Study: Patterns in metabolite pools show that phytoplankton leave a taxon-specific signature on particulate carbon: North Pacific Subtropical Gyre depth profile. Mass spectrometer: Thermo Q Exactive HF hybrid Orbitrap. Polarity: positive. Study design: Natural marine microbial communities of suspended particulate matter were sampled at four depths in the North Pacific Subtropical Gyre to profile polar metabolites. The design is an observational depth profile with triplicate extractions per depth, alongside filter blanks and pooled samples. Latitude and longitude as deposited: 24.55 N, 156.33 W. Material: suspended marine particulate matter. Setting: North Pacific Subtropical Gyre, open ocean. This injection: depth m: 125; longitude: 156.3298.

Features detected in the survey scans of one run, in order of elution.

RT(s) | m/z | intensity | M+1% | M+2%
56 | 219.134 | 7.2e4 | - | -
56 | 273.916 | 6.5e4 | - | -
56 | 172.170 | 6.0e4 | - | -
56 | 169.067 | 5.8e4 | - | -
56 | 273.666 | 5.8e4 | - | -
56 | 229.069 | 5.7e4 | - | -
56 | 183.113 | 4.9e4 | - | -
56 | 243.997 | 4.4e4 | - | -
56 | 274.158 | 4.1e4 | - | -
56 | 196.046 | 2.7e5 | - | -
56 | 198.996 | 1.3e5 | - | -
56 | 212.023 | 6.7e4 | - | -
56 | 177.014 | 6.6e4 | - | -
56 | 129.988 | 5.7e4 | - | -
56 | 145.001 | 5.4e4 | - | -
56 | 267.014 | 4.5e4 | - | -
57 | 252.163 | 4.4e5 | 25 | -
57 | 189.124 | 1.2e5 | - | -
57 | 187.058 | 7.7e4 | - | -
57 | 238.165 | 6.4e4 | - | -
57 | 180.575 | 6.3e4 | - | -
57 | 231.063 | 5.6e4 | - | -
57 | 420.729 | 3.5e4 | - | -
57 | 175.097 | 1.3e5 | - | -
57 | 256.176 | 9.2e4 | - | -
57 | 249.074 | 8.5e4 | - | -
57 | 201.074 | 5.3e4 | - | -
57 | 277.825 | 4.5e4 | - | -
57 | 119.036 | 4.3e4 | - | -
57 | 438.160 | 4.1e5 | 17 | -
57 | 240.109 | 2.3e5 | - | -
57 | 448.168 | 1.8e5 | - | -
57 | 219.577 | 1.2e5 | - | -
57 | 494.089 | 8.1e4 | - | -
57 | 472.121 | 7.7e4 | - | -
57 | 227.566 | 7.5e4 | - | -
57 | 157.046 | 6.7e4 | - | -
57 | 120.066 | 5.6e4 | - | -
57 | 370.742 | 5.1e4 | - | -
57 | 96.045 | 4.9e4 | - | -
57 | 183.037 | 4.3e4 | - | -
57 | 279.901 | 4.2e4 | - | -
57 | 264.853 | 4.2e4 | - | -
57 | 226.992 | 4.1e4 | - | -
57 | 166.098 | 3.7e4 | - | -
58 | 238.094 | 4.4e5 | - | -
58 | 105.004 | 3.9e5 | - | -
58 | 436.145 | 3.2e5 | - | -
58 | 228.080 | 2.8e5 | - | -
58 | 120.981 | 2.7e5 | - | -
58 | 199.181 | 1.6e5 | - | -
58 | 226.053 | 1.0e5 | - | -
58 | 218.569 | 9.8e4 | - | -
58 | 148.028 | 8.6e4 | - | -
58 | 193.132 | 8.3e4 | - | -
58 | 239.083 | 8.2e4 | - | -
58 | 147.031 | 7.8e4 | - | -
58 | 186.185 | 7.4e4 | - | -
58 | 204.957 | 7.1e4 | - | -
58 | 300.075 | 6.9e4 | - | -
58 | 130.024 | 6.5e4 | - | -
58 | 120.033 | 6.4e4 | - | -
58 | 496.087 | 5.9e4 | - | -
58 | 238.068 | 5.6e4 | - | -
58 | 162.008 | 5.5e4 | - | -
58 | 280.994 | 5.4e4 | - | -
58 | 312.843 | 5.0e4 | - | -
58 | 111.045 | 5.0e4 | - | -
58 | 313.911 | 4.9e4 | - | -
58 | 141.066 | 4.5e4 | - | -
58 | 287.074 | 4.5e4 | - | -
58 | 306.766 | 4.1e4 | - | -
58 | 236.150 | 1.1e5 | - | -
58 | 160.982 | 9.2e4 | - | -
58 | 255.988 | 8.7e4 | - | -
58 | 227.575 | 7.5e4 | - | -
58 | 177.051 | 7.4e4 | - | -
58 | 202.119 | 5.5e4 | - | -
58 | 338.857 | 4.8e4 | - | -
58 | 321.846 | 4.2e4 | - | -
58 | 338.778 | 3.9e4 | - | -
58 | 143.030 | 3.5e4 | - | -
58 | 272.038 | 8.3e4 | - | -
58 | 244.645 | 7.1e4 | - | -
58 | 192.102 | 6.6e4 | - | -
58 | 203.089 | 6.3e4 | - | -
58 | 182.964 | 5.7e4 | - | -
58 | 137.060 | 5.1e4 | - | -
58 | 266.850 | 4.4e4 | - | -
58 | 266.148 | 3.5e4 | - | -
59 | 119.050 | 4.0e5 | - | -
59 | 147.044 | 3.5e5 | - | -
59 | 91.055 | 2.6e5 | - | -
59 | 226.045 | 2.1e5 | - | -
59 | 250.056 | 1.5e5 | - | -
59 | 203.139 | 1.3e5 | - | -
59 | 284.004 | 7.1e4 | - | -
59 | 121.065 | 6.1e4 | - | -
59 | 266.034 | 5.6e4 | - | -
59 | 239.917 | 5.2e4 | - | -
59 | 178.865 | 4.0e4 | - | -
59 | 251.940 | 1.6e5 | - | -
59 | 265.016 | 1.5e5 | - | -
59 | 196.134 | 7.8e4 | - | -
59 | 169.564 | 6.2e4 | - | -
59 | 291.083 | 5.2e4 | - | -
59 | 304.829 | 4.0e4 | - | -
59 | 247.129 | 1.9e5 | - | -
59 | 390.188 | 8.5e4 | - | -
59 | 274.188 | 8.2e4 | - | -
59 | 327.701 | 7.8e4 | - | -
59 | 287.897 | 4.8e4 | - | -
59 | 175.913 | 4.6e4 | - | -
59 | 362.770 | 4.2e4 | - | -
59 | 277.868 | 3.8e4 | - | -
60 | 194.140 | 2.5e5 | 20 | -
60 | 380.696 | 9.2e4 | - | -
60 | 366.722 | 3.7e4 | - | -
60 | 186.088 | 3.5e4 | - | -
60 | 252.643 | 3.3e4 | - | -
60 | 418.732 | 3.0e4 | - | -
60 | 254.156 | 9.5e4 | - | -
60 | 156.139 | 7.3e4 | - | -
60 | 338.183 | 6.6e4 | - | -
60 | 322.188 | 5.7e4 | - | -
60 | 161.598 | 1.7e5 | - | -
60 | 283.127 | 1.6e5 | - | -
60 | 90.527 | 1.1e5 | - | -
60 | 154.036 | 7.3e4 | - | -
60 | 305.109 | 5.2e4 | - | -
60 | 124.076 | 4.8e4 | - | -
60 | 273.856 | 4.4e4 | - | -
60 | 192.882 | 4.2e4 | - | -
60 | 252.801 | 3.7e4 | - | -
60 | 162.002 | 3.5e4 | - | -
60 | 301.090 | 3.4e4 | - | -
61 | 142.939 | 2.7e5 | - | -
61 | 180.575 | 6.5e4 | - | -
61 | 90.056 | 4.2e4 | - | -
61 | 130.050 | 4.1e4 | - | -
61 | 116.107 | 3.6e4 | - | -
62 | 323.182 | 1.1e5 | - | -
62 | 93.045 | 8.9e4 | - | -
62 | 204.120 | 4.5e4 | - | -
62 | 102.075 | 4.0e4 | - | -
62 | 158.118 | 3.9e4 | - | -
62 | 185.154 | 3.3e4 | - | -
62 | 294.182 | 5.1e4 | - | -
62 | 94.546 | 4.1e4 | - | -
62 | 160.108 | 3.1e5 | - | -
62 | 100.113 | 1.4e5 | - | -
62 | 313.052 | 6.7e4 | - | -
62 | 378.090 | 5.1e4 | - | -
62 | 125.091 | 3.2e4 | - | -
63 | 269.088 | 3.7e5 | - | -
63 | 349.029 | 1.0e5 | - | -
63 | 337.063 | 9.9e4 | - | -
63 | 214.065 | 3.7e4 | - | -
63 | 273.089 | 1.7e5 | - | -
63 | 269.102 | 1.2e5 | - | -
63 | 290.086 | 1.1e5 | - | -
63 | 181.072 | 8.8e4 | - | -
63 | 180.575 | 6.0e4 | - | -
63 | 153.041 | 3.3e5 | - | -
63 | 260.197 | 2.8e5 | - | -
63 | 373.281 | 9.3e4 | - | -
63 | 198.965 | 9.0e4 | - | -
63 | 336.079 | 8.2e4 | - | -
63 | 160.023 | 8.2e4 | - | -
63 | 316.978 | 7.1e4 | - | -
63 | 186.028 | 4.0e4 | - | -
63 | 257.977 | 3.8e4 | - | -
63 | 141.114 | 3.6e4 | - | -
63 | 192.062 | 3.7e5 | 15 | 15
63 | 165.068 | 1.5e5 | - | -
63 | 357.865 | 1.1e5 | 59 | -
63 | 111.040 | 9.2e4 | - | -
63 | 142.054 | 7.5e4 | - | -
63 | 272.962 | 6.7e4 | - | -
63 | 248.051 | 6.4e4 | - | -
63 | 258.982 | 6.3e4 | - | -
63 | 245.936 | 5.3e4 | - | -
63 | 213.983 | 5.2e4 | - | -
63 | 354.089 | 5.0e4 | - | -
63 | 284.870 | 4.8e4 | - | -
63 | 279.159 | 4.7e4 | - | -
63 | 171.025 | 4.4e4 | - | -
63 | 264.048 | 4.3e4 | - | -
63 | 255.011 | 4.2e4 | - | -
64 | 94.046 | 2.5e5 | - | -
64 | 202.997 | 2.1e5 | - | -
64 | 260.936 | 1.5e5 | - | -
64 | 208.040 | 8.2e4 | - | -
64 | 95.045 | 7.8e4 | - | -
64 | 215.897 | 7.2e4 | - | -
64 | 117.039 | 6.8e4 | - | -
64 | 244.024 | 6.6e4 | - | -
64 | 296.780 | 5.7e4 | - | -
64 | 304.914 | 5.3e4 | - | -
64 | 161.096 | 4.9e4 | - | -
64 | 139.035 | 4.7e4 | - | -
64 | 214.115 | 4.3e4 | - | -
64 | 169.046 | 4.4e5 | 13 | 14
64 | 201.074 | 4.4e5 | - | -
64 | 129.563 | 3.3e5 | - | -
64 | 216.282 | 3.2e5 | - | -
64 | 217.932 | 3.1e5 | - | -
64 | 118.055 | 2.4e5 | - | -
64 | 137.552 | 2.3e5 | - | -
64 | 256.116 | 2.2e5 | - | -
64 | 212.150 | 2.0e5 | - | -
64 | 261.095 | 2.0e5 | - | -
64 | 201.131 | 2.0e5 | - | -
64 | 151.097 | 2.0e5 | - | -
64 | 238.165 | 1.9e5 | - | -
64 | 263.098 | 1.8e5 | - | -
64 | 279.075 | 1.4e5 | - | -
64 | 270.965 | 1.3e5 | - | -
64 | 107.071 | 1.2e5 | - | -
64 | 187.094 | 1.1e5 | - | -
64 | 171.063 | 1.1e5 | - | -
64 | 262.933 | 1.0e5 | - | -
64 | 109.551 | 9.4e4 | - | -
64 | 168.052 | 9.3e4 | - | -
64 | 288.106 | 9.2e4 | - | -
64 | 110.049 | 8.5e4 | - | -
64 | 133.983 | 8.3e4 | - | -
64 | 234.170 | 7.5e4 | - | -
64 | 175.097 | 7.3e4 | - | -
64 | 163.019 | 7.3e4 | - | -
64 | 180.062 | 7.0e4 | - | -
64 | 272.171 | 6.6e4 | - | -
64 | 200.963 | 6.6e4 | - | -
64 | 236.149 | 6.3e4 | - | -
64 | 166.046 | 6.2e4 | - | -
64 | 284.850 | 5.5e4 | - | -
64 | 277.098 | 5.2e4 | - | -
64 | 233.872 | 5.1e4 | - | -
64 | 111.081 | 5.0e4 | - | -
64 | 139.988 | 4.9e4 | - | -
64 | 143.030 | 4.7e4 | - | -
64 | 126.067 | 4.7e4 | - | -
64 | 159.011 | 4.7e4 | - | -
64 | 281.898 | 4.0e4 | - | -
64 | 159.028 | 2.4e5 | - | -
64 | 126.044 | 2.3e5 | - | -
64 | 142.052 | 1.9e5 | - | -
64 | 284.171 | 1.1e5 | - | -
64 | 185.024 | 6.8e4 | - | -
64 | 130.159 | 6.7e4 | - | -
64 | 253.069 | 6.4e4 | - | -
64 | 139.112 | 5.8e4 | - | -
64 | 162.008 | 4.9e4 | - | -
64 | 468.659 | 4.9e4 | - | -
64 | 211.003 | 4.7e4 | - | -
64 | 127.112 | 4.5e4 | - | -
64 | 263.051 | 4.1e4 | - | -
64 | 243.001 | 3.8e4 | - | -
65 | 131.064 | 8.1e4 | - | -
65 | 177.946 | 5.9e4 | - | -
65 | 126.042 | 5.8e4 | - | -
65 | 221.008 | 5.4e4 | - | -
65 | 200.859 | 5.2e4 | - | -
65 | 236.052 | 5.1e4 | - | -
65 | 111.117 | 4.6e4 | - | -
65 | 127.051 | 2.8e5 | - | -
65 | 203.077 | 9.1e4 | - | -
65 | 149.941 | 8.8e4 | - | -
65 | 294.181 | 8.5e4 | - | -
65 | 131.930 | 8.2e4 | - | -
65 | 194.041 | 7.7e4 | - | -
65 | 225.072 | 5.9e4 | - | -
65 | 120.066 | 5.6e4 | - | -
65 | 104.908 | 4.5e4 | - | -
65 | 244.166 | 4.2e4 | - | -
65 | 328.690 | 8.6e4 | - | -
65 | 253.119 | 6.7e4 | - | -
65 | 264.048 | 4.4e4 | - | -
66 | 266.166 | 3.6e5 | 27 | -
66 | 185.100 | 1.8e5 | - | -
66 | 277.126 | 1.5e5 | - | -
66 | 216.096 | 9.7e4 | - | -
66 | 347.204 | 6.7e4 | - | -
66 | 180.574 | 5.3e4 | - | -
66 | 170.041 | 2.9e4 | - | -
66 | 152.057 | 4.4e5 | - | -
66 | 284.099 | 4.0e5 | - | -
66 | 306.081 | 1.5e5 | - | -
66 | 226.119 | 1.3e5 | - | -
66 | 352.064 | 9.3e4 | - | -
66 | 181.128 | 6.2e4 | - | -
66 | 259.116 | 5.8e4 | - | -
66 | 246.207 | 5.5e4 | - | -
66 | 257.161 | 5.4e4 | - | -
66 | 154.134 | 3.8e4 | - | -
66 | 186.039 | 1.2e5 | - | -
66 | 165.065 | 9.0e4 | - | -
66 | 156.113 | 4.6e4 | - | -
66 | 124.076 | 4.2e4 | - | -
67 | 127.125 | 1.0e5 | - | -
67 | 180.575 | 6.0e4 | - | -
67 | 213.011 | 3.8e4 | - | -
67 | 134.967 | 3.4e4 | - | -
67 | 144.048 | 8.9e4 | - | -
67 | 173.131 | 8.2e4 | - | -
67 | 125.083 | 2.9e4 | - | -
68 | 210.062 | 1.1e5 | - | -
68 | 275.110 | 4.9e4 | - | -
68 | 93.071 | 4.4e4 | - | -
68 | 169.067 | 4.2e4 | - | -
68 | 224.129 | 4.0e4 | - | -
68 | 373.282 | 3.6e4 | - | -
68 | 263.050 | 3.5e4 | - | -
68 | 152.017 | 3.1e4 | - | -
68 | 210.051 | 1.2e5 | - | -
68 | 149.060 | 8.3e4 | - | -
68 | 131.049 | 7.2e4 | - | -
68 | 234.061 | 6.8e4 | - | -
68 | 107.050 | 5.8e4 | - | -
68 | 182.081 | 5.1e4 | - | -
68 | 256.043 | 4.2e4 | - | -
68 | 228.105 | 3.4e4 | - | -
68 | 94.546 | 3.0e4 | - | -
68 | 230.060 | 6.1e4 | - | -
68 | 218.175 | 5.3e4 | - | -
68 | 214.115 | 4.1e4 | - | -
69 | 430.697 | 4.5e4 | - | -
69 | 247.116 | 1.5e5 | - | -
69 | 304.137 | 3.2e4 | - | -
69 | 160.023 | 8.0e4 | - | -
70 | 162.078 | 1.5e5 | - | -
70 | 200.165 | 7.5e4 | - | -
70 | 367.151 | 4.6e4 | - | -
70 | 178.059 | 3.2e4 | - | -
70 | 212.134 | 6.6e4 | - | -
70 | 188.165 | 4.8e4 | - | -
70 | 166.061 | 4.1e4 | - | -
71 | 269.064 | 5.3e4 | - | -
71 | 145.035 | 3.1e4 | - | -
71 | 144.014 | 3.0e4 | - | -
71 | 218.123 | 3.8e4 | - | -
71 | 252.109 | 2.4e5 | - | -
71 | 190.108 | 6.4e4 | - | -
72 | 305.121 | 9.5e4 | - | -
72 | 197.129 | 4.3e4 | - | -
72 | 187.094 | 1.8e5 | - | -
72 | 294.145 | 4.1e4 | - | -
72 | 239.103 | 3.6e4 | - | -
72 | 167.549 | 2.9e4 | - | -
72 | 358.227 | 2.9e4 | - | -
72 | 182.068 | 3.5e5 | - | -
72 | 198.063 | 8.6e4 | - | -
72 | 181.060 | 4.9e4 | - | -
72 | 203.139 | 4.2e4 | - | -
73 | 180.052 | 9.4e4 | - | -
73 | 180.575 | 4.6e4 | - | -
73 | 184.982 | 4.0e4 | - | -
73 | 97.029 | 3.1e4 | - | -
73 | 322.188 | 9.1e4 | - | -
73 | 181.097 | 4.1e4 | - | -
73 | 214.058 | 3.2e4 | - | -
73 | 119.061 | 3.0e4 | - | -
73 | 157.084 | 2.8e5 | - | -
73 | 275.075 | 1.2e5 | - | -
73 | 303.105 | 5.6e4 | - | -
73 | 288.203 | 4.0e4 | - | -
74 | 223.058 | 6.1e4 | - | -
74 | 201.074 | 1.2e5 | - | -
74 | 214.064 | 4.9e4 | - | -
74 | 372.101 | 3.1e4 | - | -
74 | 150.027 | 2.9e4 | - | -
75 | 152.017 | 3.0e4 | - | -
75 | 118.069 | 4.5e4 | - | -
75 | 359.229 | 3.1e4 | - | -
75 | 238.068 | 2.9e4 | - | -
75 | 253.119 | 3.1e4 | - | -
76 | 296.606 | 2.1e5 | 23 | -
76 | 201.147 | 1.1e5 | - | -
76 | 268.176 | 6.1e4 | - | -
76 | 180.574 | 4.3e4 | - | -
76 | 223.118 | 5.1e4 | - | -
76 | 214.115 | 4.2e4 | - | -
77 | 193.013 | 8.2e4 | - | -
77 | 315.047 | 3.8e4 | - | -
78 | 212.134 | 5.9e4 | - | -
78 | 192.052 | 3.4e4 | - | -
78 | 275.110 | 2.5e5 | 11 | 29
78 | 225.639 | 7.0e4 | - | -
78 | 161.117 | 4.1e4 | - | -
78 | 287.110 | 8.1e4 | - | -
78 | 125.096 | 6.2e4 | - | -
79 | 284.207 | 3.6e5 | 13 | -
79 | 174.149 | 2.0e5 | - | -
79 | 305.121 | 1.8e5 | - | -
79 | 183.099 | 1.3e5 | - | -
79 | 143.107 | 1.2e5 | - | -
79 | 256.176 | 5.1e4 | - | -
79 | 229.658 | 3.2e4 | - | -
79 | 142.010 | 2.9e4 | - | -
79 | 122.037 | 2.4e5 | - | -
